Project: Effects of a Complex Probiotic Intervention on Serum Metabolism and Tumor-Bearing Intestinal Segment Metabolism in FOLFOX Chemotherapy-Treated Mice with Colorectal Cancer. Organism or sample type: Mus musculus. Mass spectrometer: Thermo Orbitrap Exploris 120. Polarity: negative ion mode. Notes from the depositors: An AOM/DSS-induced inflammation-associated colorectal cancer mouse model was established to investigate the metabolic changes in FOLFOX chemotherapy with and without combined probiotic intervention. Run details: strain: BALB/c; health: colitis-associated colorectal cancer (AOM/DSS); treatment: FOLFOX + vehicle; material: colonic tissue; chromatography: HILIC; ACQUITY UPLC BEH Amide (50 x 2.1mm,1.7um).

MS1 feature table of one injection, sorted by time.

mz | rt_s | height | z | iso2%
659.283 | 113 | 1.9e5 | - | -
324.086 | 113 | 1.6e5 | - | -
414.125 | 113 | 1.4e5 | - | -
270.984 | 113 | 1.2e5 | - | -
171.056 | 113 | 1.1e5 | - | -
237.006 | 113 | 9.1e4 | - | -
112.040 | 113 | 8.5e4 | - | -
672.371 | 113 | 7.9e5 | - | -
662.362 | 113 | 4.0e5 | - | -
106.041 | 113 | 3.6e5 | - | -
678.336 | 113 | 3.3e5 | - | -
158.988 | 113 | 2.3e5 | - | -
782.498 | 113 | 1.1e5 | - | -
158.082 | 113 | 1.0e5 | - | -
568.360 | 114 | 7.7e5 | 1 | -
788.541 | 114 | 6.8e5 | 1 | -
786.526 | 114 | 6.6e5 | 1 | -
581.319 | 114 | 6.2e5 | - | -
790.434 | 114 | 5.2e5 | - | -
109.040 | 114 | 3.6e5 | - | -
853.431 | 114 | 3.2e5 | - | -
121.029 | 114 | 2.8e5 | - | -
144.045 | 114 | 1.3e5 | - | -
807.499 | 114 | 1.2e5 | - | -
325.105 | 115 | 7.1e5 | - | -
190.051 | 115 | 5.5e5 | - | -
235.108 | 115 | 4.7e5 | - | -
325.031 | 115 | 4.5e5 | - | -
289.054 | 115 | 4.4e5 | - | -
171.040 | 115 | 4.3e5 | - | -
409.083 | 115 | 4.3e5 | - | -
441.087 | 115 | 3.5e5 | - | -
419.105 | 115 | 3.5e5 | - | -
788.419 | 115 | 3.4e5 | - | -
425.061 | 115 | 3.3e5 | - | -
447.052 | 115 | 3.1e5 | - | -
431.078 | 115 | 2.2e5 | - | -
405.203 | 115 | 2.2e5 | - | -
642.295 | 115 | 1.8e5 | - | -
658.270 | 115 | 1.7e5 | - | -
117.055 | 115 | 1.5e5 | - | -
305.028 | 115 | 1.0e5 | - | -
287.062 | 115 | 8.4e4 | - | -
530.300 | 115 | 8.8e5 | - | -
504.307 | 115 | 7.9e5 | - | -
652.321 | 115 | 4.2e5 | - | -
290.059 | 115 | 2.8e5 | - | -
637.307 | 115 | 2.6e5 | - | -
415.305 | 115 | 1.0e5 | - | -
127.051 | 115 | 9.5e4 | - | -
92.025 | 115 | 8.4e4 | - | -
284.124 | 115 | 8.4e4 | - | -
803.232 | 116 | 9.1e5 | 1 | -
543.303 | 116 | 7.3e5 | - | -
571.129 | 116 | 6.8e5 | 1 | -
566.380 | 116 | 6.8e5 | - | -
625.183 | 116 | 4.5e5 | - | -
135.032 | 116 | 3.7e5 | - | -
502.291 | 116 | 3.6e5 | - | -
578.284 | 116 | 3.4e5 | - | -
825.214 | 116 | 3.1e5 | - | -
552.328 | 116 | 2.8e5 | - | -
841.186 | 116 | 2.7e5 | - | -
282.082 | 116 | 2.5e5 | - | -
632.340 | 116 | 2.3e5 | - | -
455.071 | 116 | 2.2e5 | - | -
593.110 | 116 | 1.7e5 | - | -
474.074 | 116 | 1.5e5 | - | -
888.209 | 116 | 1.4e5 | - | -
280.066 | 116 | 1.1e5 | - | -
581.259 | 117 | 7.2e5 | 1 | -
592.321 | 117 | 5.6e5 | - | -
1014.451 | 117 | 5.4e5 | - | -
636.103 | 117 | 5.4e5 | - | -
620.129 | 117 | 5.3e5 | - | -
541.287 | 117 | 5.2e5 | - | -
590.305 | 117 | 5.1e5 | 1 | -
453.164 | 117 | 5.1e5 | - | -
770.369 | 117 | 5.0e5 | - | -
265.118 | 117 | 4.9e5 | - | -
390.168 | 117 | 4.5e5 | - | -
608.295 | 117 | 4.4e5 | - | -
768.354 | 117 | 4.1e5 | - | -
179.055 | 117 | 3.2e5 | - | -
786.344 | 117 | 3.2e5 | - | -
560.295 | 117 | 3.0e5 | - | -
469.105 | 117 | 2.7e5 | - | -
439.094 | 117 | 2.7e5 | - | -
212.082 | 117 | 2.6e5 | - | -
658.085 | 117 | 2.5e5 | - | -
210.037 | 117 | 1.7e5 | - | -
699.098 | 117 | 1.3e5 | - | -
904.183 | 117 | 1.3e5 | - | -
343.002 | 117 | 1.2e5 | - | -
466.292 | 117 | 8.9e5 | - | -
247.012 | 117 | 8.1e5 | - | -
579.243 | 117 | 7.0e5 | - | -
174.001 | 117 | 6.8e5 | - | -
261.046 | 117 | 6.3e5 | 1 | 18
277.023 | 117 | 5.3e5 | - | -
189.975 | 117 | 3.6e5 | - | -
291.056 | 117 | 3.5e5 | - | -
346.063 | 117 | 3.4e5 | - | -
341.004 | 117 | 2.8e5 | - | -
307.033 | 117 | 2.3e5 | - | -
642.113 | 117 | 2.1e5 | - | -
507.072 | 117 | 2.0e5 | - | -
281.050 | 117 | 2.0e5 | - | -
477.060 | 117 | 2.0e5 | - | -
264.020 | 117 | 1.9e5 | - | -
480.037 | 117 | 1.8e5 | - | -
275.057 | 117 | 1.7e5 | - | -
721.080 | 117 | 1.6e5 | - | -
115.021 | 117 | 1.6e5 | - | -
464.063 | 117 | 1.5e5 | - | -
461.089 | 117 | 1.4e5 | - | -
327.027 | 117 | 1.4e5 | - | -
612.385 | 117 | 1.4e5 | - | -
279.997 | 117 | 1.1e5 | - | -
674.058 | 117 | 8.9e4 | - | -
110.024 | 117 | 8.0e4 | - | -
138.019 | 117 | 8.0e4 | - | -
365.089 | 117 | 7.4e4 | - | -
540.365 | 118 | 6.8e5 | - | -
171.014 | 118 | 4.4e5 | - | -
231.035 | 118 | 4.0e5 | - | -
368.044 | 118 | 2.8e5 | - | -
215.139 | 118 | 2.5e5 | - | -
543.339 | 118 | 2.5e5 | - | -
434.052 | 118 | 2.3e5 | - | -
359.024 | 118 | 1.7e5 | - | -
343.048 | 118 | 1.6e5 | - | -
384.018 | 118 | 1.5e5 | - | -
438.125 | 118 | 1.4e5 | - | -
442.068 | 118 | 1.2e5 | - | -
189.055 | 118 | 1.1e5 | - | -
146.982 | 118 | 9.8e4 | - | -
373.059 | 118 | 9.6e4 | - | -
553.953 | 118 | 8.5e4 | - | -
145.050 | 119 | 8.2e5 | - | -
553.227 | 119 | 8.1e5 | - | -
89.029 | 119 | 5.3e5 | - | -
466.329 | 119 | 5.2e5 | - | -
515.271 | 119 | 4.8e5 | - | -
89.002 | 119 | 2.4e5 | - | -
254.032 | 119 | 2.3e5 | - | -
234.009 | 119 | 2.2e5 | - | -
487.235 | 119 | 1.8e5 | - | -
425.982 | 119 | 1.3e5 | - | -
466.000 | 119 | 9.8e4 | - | -
233.154 | 119 | 9.0e4 | - | -
256.019 | 119 | 8.6e4 | - | -
258.046 | 119 | 6.5e4 | - | -
450.261 | 119 | 5.3e5 | - | -
453.001 | 119 | 3.5e5 | - | -
249.987 | 119 | 2.6e5 | - | -
249.078 | 119 | 1.8e5 | - | -
122.024 | 119 | 1.5e5 | - | -
468.974 | 119 | 1.5e5 | - | -
211.081 | 119 | 1.2e5 | - | -
193.025 | 119 | 8.4e4 | - | -
535.004 | 119 | 7.8e4 | - | -
296.616 | 120 | 4.0e5 | 2 | -
437.027 | 120 | 1.9e5 | - | -
537.978 | 120 | 1.2e5 | - | -
173.989 | 120 | 9.4e4 | - | -
410.008 | 120 | 9.3e4 | - | -
515.997 | 120 | 8.9e4 | - | -
236.984 | 120 | 8.4e4 | - | -
531.970 | 120 | 7.9e4 | - | -
450.026 | 121 | 2.4e5 | - | -
329.014 | 121 | 1.4e5 | - | -
313.037 | 121 | 1.3e5 | - | -
493.303 | 121 | 1.1e5 | - | -
241.216 | 121 | 9.9e4 | - | -
331.989 | 121 | 6.5e4 | - | -
245.894 | 121 | 6.4e4 | - | -
225.926 | 121 | 3.9e5 | - | -
208.985 | 122 | 6.5e4 | - | -
316.012 | 122 | 6.5e4 | - | -
155.009 | 123 | 6.7e5 | - | -
239.986 | 123 | 1.8e5 | - | -
121.944 | 123 | 1.2e5 | - | -
231.943 | 123 | 1.1e5 | - | -
135.920 | 123 | 1.0e5 | - | -
433.845 | 123 | 8.6e4 | - | -
171.056 | 123 | 7.1e4 | - | -
111.020 | 123 | 5.1e5 | - | -
325.201 | 123 | 1.7e5 | - | -
196.047 | 123 | 9.7e4 | - | -
158.938 | 123 | 6.9e4 | - | -
213.016 | 123 | 6.7e4 | - | -
119.946 | 124 | 3.4e5 | - | -
243.898 | 124 | 1.5e5 | - | -
157.025 | 124 | 1.4e5 | - | -
131.071 | 124 | 6.2e4 | - | -
147.962 | 125 | 7.0e4 | - | -
151.061 | 126 | 5.1e5 | - | -
189.040 | 126 | 5.1e5 | - | -
201.057 | 126 | 3.7e5 | - | -
286.176 | 126 | 1.9e5 | - | -
185.042 | 126 | 1.4e5 | - | -
241.119 | 126 | 1.2e5 | - | -
200.061 | 126 | 9.0e4 | - | -
98.021 | 126 | 6.6e4 | - | -
302.054 | 126 | 9.6e5 | - | -
233.077 | 126 | 2.6e5 | - | -
269.053 | 126 | 1.8e5 | - | -
143.046 | 126 | 9.2e4 | - | -
271.051 | 126 | 8.6e4 | - | -
98.020 | 126 | 7.3e4 | - | -
195.932 | 126 | 7.0e4 | - | -
467.300 | 127 | 2.5e5 | - | -
432.222 | 127 | 2.1e5 | - | -
244.896 | 127 | 1.5e5 | - | -
470.274 | 127 | 1.4e5 | - | -
492.256 | 127 | 1.3e5 | - | -
508.230 | 127 | 1.1e5 | - | -
291.043 | 127 | 1.0e5 | - | -
489.282 | 127 | 1.0e5 | - | -
505.256 | 127 | 8.9e4 | - | -
284.061 | 127 | 8.4e4 | - | -
454.205 | 127 | 7.6e4 | - | -
451.230 | 127 | 6.9e4 | - | -
265.118 | 128 | 1.2e5 | - | -
247.042 | 129 | 3.9e5 | - | -
453.284 | 129 | 7.1e4 | - | -
206.974 | 129 | 5.1e5 | 1 | 16
184.047 | 129 | 1.7e5 | - | -
148.970 | 129 | 1.2e5 | - | -
183.001 | 129 | 7.9e4 | - | -
417.871 | 129 | 6.4e4 | - | -
202.987 | 130 | 5.7e5 | 1 | -
187.009 | 130 | 5.4e5 | 1 | 13
188.971 | 130 | 2.0e5 | - | -
172.994 | 130 | 1.5e5 | - | -
205.961 | 130 | 1.1e5 | - | -
128.959 | 130 | 7.7e4 | - | -
129.975 | 130 | 7.6e4 | - | -
189.984 | 130 | 7.1e4 | - | -
201.124 | 131 | 3.1e5 | - | -
142.975 | 131 | 2.5e5 | - | -
127.001 | 132 | 7.3e5 | - | -
288.083 | 132 | 1.8e5 | - | -
231.134 | 132 | 1.6e5 | - | -
302.098 | 132 | 4.5e5 | - | -
306.057 | 132 | 4.2e5 | - | -
305.073 | 132 | 3.8e5 | - | -
328.039 | 132 | 3.5e5 | - | -
306.070 | 132 | 3.2e5 | - | -
422.058 | 132 | 2.0e5 | - | -
303.094 | 132 | 1.7e5 | - | -
322.044 | 132 | 1.6e5 | - | -
278.054 | 132 | 1.5e5 | - | -
324.080 | 132 | 1.3e5 | - | -
305.055 | 132 | 1.3e5 | - | -
336.080 | 132 | 1.1e5 | - | -
340.054 | 132 | 1.1e5 | - | -
153.030 | 132 | 1.1e5 | - | -
344.013 | 132 | 1.0e5 | - | -
240.046 | 132 | 8.8e4 | - | -
319.069 | 132 | 8.7e4 | - | -
438.031 | 132 | 8.4e4 | - | -
251.103 | 133 | 6.7e5 | 1 | -
406.083 | 133 | 1.1e5 | - | -
142.050 | 134 | 7.8e4 | - | -
126.019 | 134 | 3.4e5 | - | -
402.931 | 134 | 6.8e4 | - | -
229.007 | 135 | 1.9e5 | - | -
101.980 | 135 | 1.8e5 | - | -
230.996 | 135 | 1.8e5 | - | -
158.938 | 135 | 6.2e4 | - | -
116.972 | 136 | 1.0e5 | - | -
159.965 | 137 | 1.6e5 | - | -
471.932 | 137 | 6.6e4 | - | -
194.905 | 137 | 6.2e4 | - | -
222.951 | 137 | 4.9e5 | - | -
172.097 | 137 | 1.7e5 | - | -
176.980 | 137 | 9.9e4 | - | -
487.907 | 137 | 6.8e4 | - | -
484.932 | 138 | 1.2e5 | - | -
98.028 | 138 | 8.3e4 | - | -
304.954 | 138 | 7.5e4 | - | -
82.029 | 138 | 6.6e4 | - | -
203.999 | 139 | 6.4e5 | - | -
143.991 | 139 | 6.0e5 | - | -
256.012 | 139 | 8.6e4 | - | -
281.903 | 139 | 6.8e4 | - | -
98.020 | 139 | 7.9e4 | - | -
220.082 | 140 | 2.3e5 | - | -
280.103 | 140 | 1.1e5 | - | -
231.134 | 140 | 8.8e4 | - | -
174.067 | 141 | 5.0e5 | 1 | -
256.058 | 141 | 4.7e5 | 1 | 35
119.034 | 141 | 2.6e5 | - | -
215.028 | 141 | 2.4e5 | - | -
272.062 | 141 | 1.0e5 | - | -
212.053 | 141 | 1.0e5 | - | -
180.027 | 141 | 1.0e5 | - | -
242.051 | 141 | 7.5e4 | - | -
228.027 | 141 | 6.3e4 | - | -
98.021 | 141 | 8.8e4 | - | -
279.091 | 141 | 6.7e4 | - | -
285.093 | 142 | 5.6e5 | - | -
314.064 | 142 | 4.1e5 | 1 | 37
222.097 | 142 | 2.7e5 | - | -
236.078 | 142 | 1.6e5 | - | -
597.302 | 143 | 1.5e5 | - | -
495.271 | 143 | 1.2e5 | - | -
181.008 | 143 | 9.3e4 | - | -
265.929 | 143 | 9.1e4 | - | -
205.000 | 143 | 8.1e4 | - | -
251.078 | 144 | 1.5e5 | - | -
262.954 | 144 | 1.3e5 | - | -
251.014 | 144 | 3.7e5 | - | -
229.032 | 144 | 2.4e5 | - | -
283.967 | 144 | 1.3e5 | - | -
368.944 | 144 | 1.1e5 | - | -
225.055 | 144 | 9.4e4 | - | -
266.988 | 144 | 8.0e4 | - | -
267.993 | 145 | 3.5e5 | - | -
524.298 | 145 | 2.5e5 | - | -
187.108 | 145 | 2.5e5 | - | -
140.010 | 145 | 2.0e5 | - | -
352.970 | 145 | 9.6e4 | - | -
341.004 | 145 | 7.7e4 | - | -
325.027 | 145 | 7.3e4 | - | -
97.004 | 145 | 6.5e4 | - | -
165.005 | 145 | 6.5e4 | - | -
463.008 | 146 | 1.7e5 | 1 | 17
363.905 | 146 | 6.8e4 | - | -
381.006 | 146 | 2.9e5 | 1 | -
236.991 | 146 | 2.9e5 | - | -
286.002 | 146 | 2.7e5 | 1 | 15
301.979 | 146 | 2.5e5 | - | -
365.030 | 146 | 2.2e5 | 1 | -
361.988 | 146 | 1.4e5 | - | -
399.955 | 146 | 1.4e5 | - | -
481.957 | 146 | 1.4e5 | - | -
478.983 | 146 | 1.2e5 | - | -
441.016 | 146 | 1.1e5 | 1 | -
171.997 | 146 | 9.4e4 | - | -
468.957 | 146 | 9.3e4 | - | -
443.991 | 146 | 8.6e4 | - | -
447.033 | 146 | 8.2e4 | - | -
456.992 | 146 | 8.1e4 | - | -
346.010 | 146 | 8.1e4 | - | -
497.932 | 146 | 6.8e4 | - | -
450.008 | 146 | 6.4e4 | - | -
425.039 | 146 | 6.3e4 | - | -
383.980 | 147 | 2.3e5 | 1 | -
396.981 | 147 | 1.6e5 | - | -
368.005 | 147 | 1.6e5 | - | -
465.982 | 147 | 1.5e5 | - | -
201.087 | 147 | 1.2e5 | - | -
386.956 | 147 | 7.5e4 | - | -
538.993 | 147 | 6.2e4 | - | -
597.302 | 148 | 2.4e5 | - | -
407.035 | 148 | 1.7e5 | - | -
201.124 | 148 | 1.5e5 | - | -
470.088 | 148 | 1.1e5 | - | -
325.035 | 148 | 9.9e4 | - | -
420.036 | 148 | 9.5e4 | - | -
312.031 | 148 | 7.1e4 | - | -
328.077 | 148 | 7.0e4 | - | -
571.040 | 148 | 6.9e4 | - | -
587.015 | 148 | 6.4e4 | - | -
306.082 | 149 | 7.4e5 | 1 | 14
246.074 | 149 | 7.1e5 | 1 | -
322.060 | 149 | 3.9e5 | - | -
249.048 | 149 | 3.6e5 | - | -
262.048 | 149 | 3.5e5 | - | -
367.060 | 149 | 3.1e5 | - | -
404.061 | 149 | 2.8e5 | 1 | -
309.057 | 149 | 2.8e5 | - | -
388.085 | 149 | 2.7e5 | 1 | -
147.044 | 149 | 2.5e5 | - | -
380.060 | 149 | 2.3e5 | - | -
383.034 | 149 | 1.8e5 | - | -
162.055 | 149 | 1.8e5 | - | -
486.063 | 149 | 1.7e5 | 1 | -
489.037 | 149 | 1.3e5 | - | -
391.059 | 149 | 1.3e5 | - | -
502.039 | 149 | 9.9e4 | - | -
265.023 | 149 | 9.6e4 | - | -
465.037 | 149 | 9.5e4 | - | -
505.013 | 149 | 8.3e4 | - | -
446.089 | 149 | 7.4e4 | - | -
464.071 | 149 | 7.1e4 | - | -
584.041 | 149 | 6.6e4 | - | -
345.079 | 150 | 4.9e5 | - | -
364.086 | 150 | 3.7e5 | - | -
206.045 | 150 | 3.6e5 | 1 | -
462.063 | 150 | 1.2e5 | - | -
278.928 | 150 | 1.1e5 | - | -
146.045 | 150 | 9.3e4 | - | -
267.025 | 150 | 5.1e5 | - | -
98.028 | 150 | 6.6e4 | - | -
187.108 | 151 | 8.0e5 | - | -
212.090 | 151 | 7.8e5 | 1 | -
